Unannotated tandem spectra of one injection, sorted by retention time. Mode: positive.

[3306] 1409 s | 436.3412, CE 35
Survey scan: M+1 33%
390.3499 [99], 391.0163 [999]

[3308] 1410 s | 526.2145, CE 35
197.0600 [587], 366.1042 [638], 442.2235 [607], 481.0983 [549], 484.6567 [305], 489.8801 [999], 490.9734 [392], 505.9774 [614]

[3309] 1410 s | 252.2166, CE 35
151.0311 [55], 207.1113 [999], 210.9491 [166], 224.0214 [32], 228.9108 [51], 233.9537 [321]

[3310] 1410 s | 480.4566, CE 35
198.1058 [458], 408.1660 [292], 420.9314 [694], 424.7750 [202], 434.2797 [388], 439.7898 [174], 444.2193 [525], 453.1162 [161], 456.5064 [215], 461.9090 [955], 462.8470 [999], 465.0702 [120], 465.8912 [161]

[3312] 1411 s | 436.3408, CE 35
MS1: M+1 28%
390.2654 [66], 390.9897 [999]

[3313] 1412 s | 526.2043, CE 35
323.9857 [412], 421.1496 [245], 462.1101 [229], 463.3649 [386], 466.9459 [241], 490.5430 [267], 507.8682 [664], 508.7591 [999]

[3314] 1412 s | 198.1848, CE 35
66.9737 [200], 68.9648 [414], 71.9630 [189], 78.8847 [235], 81.0377 [488], 82.9800 [931], 86.0157 [201], 92.9870 [386], 94.9678 [431], 96.9007 [999], 99.9296 [368], 106.9617 [617], 109.0252 [192], 110.9903 [325], 114.0159 [333], 121.0320 [612], 125.1357 [140], 128.0815 [258], 135.0318 [117], 156.0885 [190], 163.1102 [128], 180.1103 [287]

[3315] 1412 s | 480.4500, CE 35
372.0739 [622], 406.7919 [999], 422.7213 [359], 433.9909 [700], 434.9258 [320], 438.7568 [762], 455.0876 [620], 461.9793 [630], 465.7193 [659]

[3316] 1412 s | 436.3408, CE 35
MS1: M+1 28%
260.7446 [71], 391.3000 [181], 392.1189 [999]

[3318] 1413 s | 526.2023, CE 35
212.2573 [253], 428.0984 [641], 429.7429 [388], 446.7117 [235], 454.4406 [184], 461.9456 [116], 466.8705 [529], 470.7875 [218], 480.3807 [183], 484.7421 [447], 491.2409 [410], 494.0021 [999], 495.4954 [287], 507.9874 [409], 508.7233 [202]

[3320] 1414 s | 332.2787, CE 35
127.8912 [40], 137.1828 [72], 162.9299 [35], 176.0376 [64], 181.0535 [40], 188.0645 [39], 219.9765 [139], 224.9758 [87], 227.0017 [107], 254.2938 [34], 255.0509 [31], 272.9050 [32], 276.1747 [32], 286.0286 [54], 290.9438 [209], 291.8000 [34], 297.3369 [40], 313.9069 [999], 315.0095 [121], 317.3922 [79]

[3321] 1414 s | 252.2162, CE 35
151.0780 [47], 207.1084 [999], 211.0271 [204], 228.8492 [37], 234.0031 [322]

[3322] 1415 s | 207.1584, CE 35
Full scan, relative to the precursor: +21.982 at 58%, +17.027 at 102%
88.9876 [210], 119.1079 [38], 132.9762 [559], 145.0806 [350], 151.0022 [999], 189.0876 [124], 191.0673 [40]

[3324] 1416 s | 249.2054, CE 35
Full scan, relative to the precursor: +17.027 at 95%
100.8764 [70], 114.8644 [319], 116.8554 [125], 172.9414 [999], 175.0110 [61], 230.9113 [128]

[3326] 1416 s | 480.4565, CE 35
285.0780 [359], 349.3560 [254], 399.1828 [196], 434.1742 [708], 439.0815 [999], 439.9364 [295], 444.6931 [395], 461.9013 [757], 464.8549 [709], 465.7593 [486]

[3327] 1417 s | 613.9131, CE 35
282.1597 [150], 450.9857 [999], 483.0434 [988], 549.4549 [484], 567.6034 [166], 578.4291 [166], 595.3428 [719], 595.9845 [322], 597.4749 [417]

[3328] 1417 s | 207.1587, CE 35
89.0445 [232], 133.0086 [506], 145.0857 [359], 151.0895 [999], 166.0190 [32], 189.0665 [126], 190.9204 [47]

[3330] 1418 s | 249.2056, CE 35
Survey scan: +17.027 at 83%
100.8898 [60], 114.9508 [334], 116.8857 [130], 172.9630 [999], 174.9141 [72], 193.0223 [34], 230.9468 [121]

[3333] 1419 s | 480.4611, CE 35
305.2691 [823], 318.3955 [781], 341.8969 [398], 368.0768 [316], 407.9958 [601], 411.0943 [359], 434.1371 [685], 442.4914 [999], 446.3780 [358], 462.1983 [909]

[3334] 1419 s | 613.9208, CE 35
281.0104 [209], 577.8418 [298], 583.1392 [789], 595.8176 [999], 597.3088 [124]

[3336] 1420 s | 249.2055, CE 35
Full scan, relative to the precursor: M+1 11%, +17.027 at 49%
100.9798 [55], 114.9310 [425], 116.9091 [141], 173.0965 [999], 174.9573 [68], 193.1203 [33], 231.0632 [127]

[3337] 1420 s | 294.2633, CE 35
249.1074 [999], 252.9731 [31]

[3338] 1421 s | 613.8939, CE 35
239.8321 [551], 378.9895 [821], 566.3664 [894], 595.4073 [999]

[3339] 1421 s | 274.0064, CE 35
104.9671 [92], 106.8600 [217], 139.8983 [122], 148.1710 [155], 149.0923 [117], 150.0933 [196], 161.0387 [108], 163.8976 [79], 177.0885 [333], 189.2337 [270], 192.2209 [766], 200.8347 [361], 210.9124 [271], 215.0587 [256], 217.2233 [221], 217.9204 [140], 228.1560 [104], 229.2297 [347], 230.1324 [364], 232.8401 [999], 256.1721 [449], 257.1014 [230]

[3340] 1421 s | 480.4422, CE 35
305.7394 [457], 383.1662 [183], 406.7876 [211], 425.9783 [285], 461.8271 [999], 463.3442 [284]

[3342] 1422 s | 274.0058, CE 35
108.9572 [112], 144.9344 [122], 163.1252 [255], 169.0327 [132], 175.1147 [116], 183.1777 [69], 189.1413 [84], 195.9669 [177], 201.1430 [282], 203.1368 [393], 210.8410 [132], 214.9280 [72], 217.0422 [413], 227.2464 [259], 228.2365 [113], 232.9458 [294], 238.7739 [141], 246.1650 [99], 250.8948 [176], 256.2374 [999], 257.0576 [108], 259.0037 [206]

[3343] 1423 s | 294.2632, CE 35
249.0742 [999]

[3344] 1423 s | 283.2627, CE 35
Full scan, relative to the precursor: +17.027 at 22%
80.9007 [54], 94.9774 [201], 107.0362 [57], 109.0266 [145], 110.9604 [52], 121.1167 [79], 123.0208 [105], 125.0709 [42], 135.0126 [275], 149.0608 [124], 150.8129 [63], 165.1811 [70], 171.1012 [40], 177.0938 [65], 191.1340 [53], 205.1820 [54], 213.1595 [47], 237.0057 [40], 241.3018 [69], 247.1927 [432], 265.1519 [999], 266.8972 [177]

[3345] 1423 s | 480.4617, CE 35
318.2489 [116], 405.9503 [194], 415.7691 [359], 438.9922 [863], 447.4753 [244], 461.9368 [999], 463.1071 [992]

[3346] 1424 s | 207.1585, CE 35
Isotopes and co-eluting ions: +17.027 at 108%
88.9720 [207], 106.9507 [38], 133.0054 [488], 144.9863 [406], 150.9885 [999], 189.0043 [84]

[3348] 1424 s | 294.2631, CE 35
249.0177 [999], 275.9794 [32]

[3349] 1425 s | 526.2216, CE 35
384.1846 [815], 428.1407 [559], 446.1217 [734], 480.4719 [559], 482.0768 [382], 498.7968 [295], 507.9127 [999], 509.1613 [646]

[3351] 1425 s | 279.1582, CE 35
148.9992 [416], 167.0388 [104], 203.2551 [47], 204.9611 [999], 233.0910 [88], 237.8114 [453], 261.1414 [270]

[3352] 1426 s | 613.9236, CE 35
355.2686 [485], 358.1812 [361], 359.1772 [289], 567.8974 [229], 577.5113 [458], 595.9467 [999], 597.4028 [266]

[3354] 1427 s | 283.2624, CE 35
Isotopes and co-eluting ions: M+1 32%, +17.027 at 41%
83.0517 [46], 93.0282 [33], 95.0027 [132], 97.1146 [44], 106.9497 [50], 109.0444 [117], 121.0929 [47], 123.1660 [70], 135.1119 [162], 136.9912 [46], 143.1304 [40], 149.0377 [144], 151.0507 [83], 163.1424 [50], 169.1507 [37], 177.1701 [58], 183.0826 [33], 191.0286 [39], 199.2198 [46], 247.2261 [458], 265.2053 [999], 266.8778 [76]

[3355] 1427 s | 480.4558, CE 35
258.8586 [374], 372.9037 [492], 398.7951 [715], 438.9029 [598], 439.7159 [999], 452.3470 [346], 461.8470 [630], 462.5196 [315], 463.3160 [627]

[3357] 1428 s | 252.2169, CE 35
207.0726 [999], 209.9424 [31], 210.9775 [192], 233.9459 [298], 235.1260 [30]

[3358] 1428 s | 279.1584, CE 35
148.9951 [433], 166.9729 [120], 203.1735 [32], 204.2499 [97], 204.8710 [999], 221.1170 [56], 232.9243 [48], 237.8128 [320], 243.2172 [50], 261.1000 [237]

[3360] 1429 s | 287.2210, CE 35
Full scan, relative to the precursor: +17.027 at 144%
110.9185 [229], 134.0762 [75], 158.9105 [68], 161.0458 [84], 162.8634 [82], 174.9089 [999], 185.2136 [55], 187.0496 [354], 189.1556 [231], 199.1654 [515], 203.1190 [71], 210.9632 [68], 223.1040 [154], 224.9184 [228], 226.0635 [72], 227.0939 [100], 229.2782 [87], 245.7570 [511], 269.1273 [761], 270.0739 [925], 270.9648 [893], 274.0724 [215]

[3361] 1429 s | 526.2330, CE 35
480.8587 [289], 484.8572 [138], 490.2527 [241], 494.5686 [203], 507.9778 [999], 509.1126 [275]

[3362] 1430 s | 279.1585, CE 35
94.8950 [33], 149.0276 [411], 167.0183 [76], 204.7949 [999], 223.0765 [37], 236.8453 [44], 237.9201 [300], 243.1426 [37], 251.2135 [44], 255.7162 [47], 261.0211 [214]

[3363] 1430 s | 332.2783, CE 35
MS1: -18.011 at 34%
145.1115 [59], 174.0195 [34], 227.2480 [43], 248.9224 [56], 258.0339 [64], 268.0343 [46], 272.0255 [45], 273.9856 [86], 285.8505 [92], 286.7770 [186], 287.9141 [43], 289.8448 [52], 290.8608 [111], 297.0097 [116], 303.6987 [34], 313.8279 [999], 314.8147 [110]

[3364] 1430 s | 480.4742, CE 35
244.2369 [127], 268.1112 [243], 373.0130 [269], 382.8372 [94], 400.3080 [220], 416.9256 [290], 421.2032 [297], 433.7234 [181], 434.4010 [217], 444.8335 [201], 450.3460 [313], 460.1043 [589], 462.0133 [999], 463.1949 [500]

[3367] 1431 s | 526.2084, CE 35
409.1483 [348], 421.0310 [468], 428.5011 [999], 485.7180 [652], 490.5895 [800], 507.8488 [893], 521.4211 [516]

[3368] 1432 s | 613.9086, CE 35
253.1088 [924], 286.2023 [999], 341.8959 [427], 356.0482 [476], 491.8577 [809], 537.8583 [755], 568.0115 [477]

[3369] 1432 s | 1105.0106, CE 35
1089.5426 [999]

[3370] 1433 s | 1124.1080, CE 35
891.6714 [999]

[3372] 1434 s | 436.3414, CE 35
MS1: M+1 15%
149.0363 [51], 390.9960 [999]

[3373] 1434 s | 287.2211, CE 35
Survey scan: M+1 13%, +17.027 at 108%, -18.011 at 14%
121.1447 [111], 127.1166 [70], 147.0946 [98], 174.8728 [531], 175.8112 [65], 186.9635 [80], 188.9565 [114], 199.1024 [214], 199.9467 [70], 222.9384 [258], 224.9464 [468], 227.2431 [162], 231.1934 [68], 241.1442 [225], 244.9731 [184], 245.8737 [200], 259.1629 [336], 260.1871 [65], 269.0486 [999], 270.0128 [521], 270.9885 [768], 272.0453 [280]

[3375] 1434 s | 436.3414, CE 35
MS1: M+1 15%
149.0985 [54], 390.9555 [143], 392.1072 [999]

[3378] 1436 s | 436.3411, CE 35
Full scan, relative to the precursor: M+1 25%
149.0604 [39], 390.3832 [140], 391.0978 [999]

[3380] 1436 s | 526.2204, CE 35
379.6666 [456], 392.1564 [449], 427.4675 [530], 435.8936 [456], 453.9352 [999], 468.2700 [139], 480.0762 [354], 484.8077 [382], 503.4528 [286], 507.8785 [879], 509.8524 [224]

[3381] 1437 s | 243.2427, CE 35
183.1600 [38], 198.2234 [999], 200.9673 [97], 201.9748 [92], 207.2142 [42], 225.0975 [275]

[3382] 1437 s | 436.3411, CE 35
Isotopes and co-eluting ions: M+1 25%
259.7467 [44], 260.9678 [45], 390.9231 [241], 391.9645 [999], 395.6738 [34], 396.4525 [32], 419.0528 [66]

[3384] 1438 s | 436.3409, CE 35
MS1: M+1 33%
390.9466 [999]

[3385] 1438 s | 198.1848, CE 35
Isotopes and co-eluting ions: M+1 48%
66.9328 [120], 68.9703 [496], 71.9817 [157], 78.9595 [251], 80.9723 [505], 82.8904 [925], 84.9608 [108], 85.9069 [258], 93.0142 [414], 94.9487 [549], 96.9336 [999], 100.0309 [279], 106.9055 [509], 109.0768 [150], 111.0323 [296], 114.0174 [391], 120.9642 [549], 125.0490 [170], 128.1582 [239], 135.0585 [126], 163.0971 [154], 180.0986 [233]

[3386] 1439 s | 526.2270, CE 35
293.8432 [177], 451.9698 [546], 462.8845 [291], 466.9475 [286], 468.4008 [164], 479.9297 [999], 509.5198 [177]

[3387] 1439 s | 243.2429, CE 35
169.2014 [48], 171.0214 [47], 183.0510 [47], 198.1956 [999], 200.9269 [59], 201.9615 [125], 219.9147 [80], 225.0662 [639], 226.0725 [51], 226.9532 [51]

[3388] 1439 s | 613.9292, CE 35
358.0840 [293], 455.9683 [163], 568.2271 [999], 578.9446 [810]

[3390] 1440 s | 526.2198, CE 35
303.9343 [949], 380.0922 [694], 424.4081 [999], 480.2521 [310], 489.9654 [309], 490.8126 [907]

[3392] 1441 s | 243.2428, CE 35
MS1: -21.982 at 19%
135.1251 [63], 169.0909 [37], 182.9817 [37], 197.0533 [72], 198.2311 [999], 200.9220 [113], 201.9191 [91], 215.1134 [54], 225.1169 [590], 225.9473 [34]

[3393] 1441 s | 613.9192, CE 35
567.6877 [999], 572.1965 [282], 573.2816 [320], 595.3832 [600], 597.5569 [936]

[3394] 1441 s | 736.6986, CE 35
630.5792 [264], 698.8495 [469], 718.5960 [999], 719.9113 [819]

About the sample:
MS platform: LTQ-FT (Thermo Fisher Scientific)
Sample: a blank or control run
Dataset: LC-MS analysis of parsley
Accession: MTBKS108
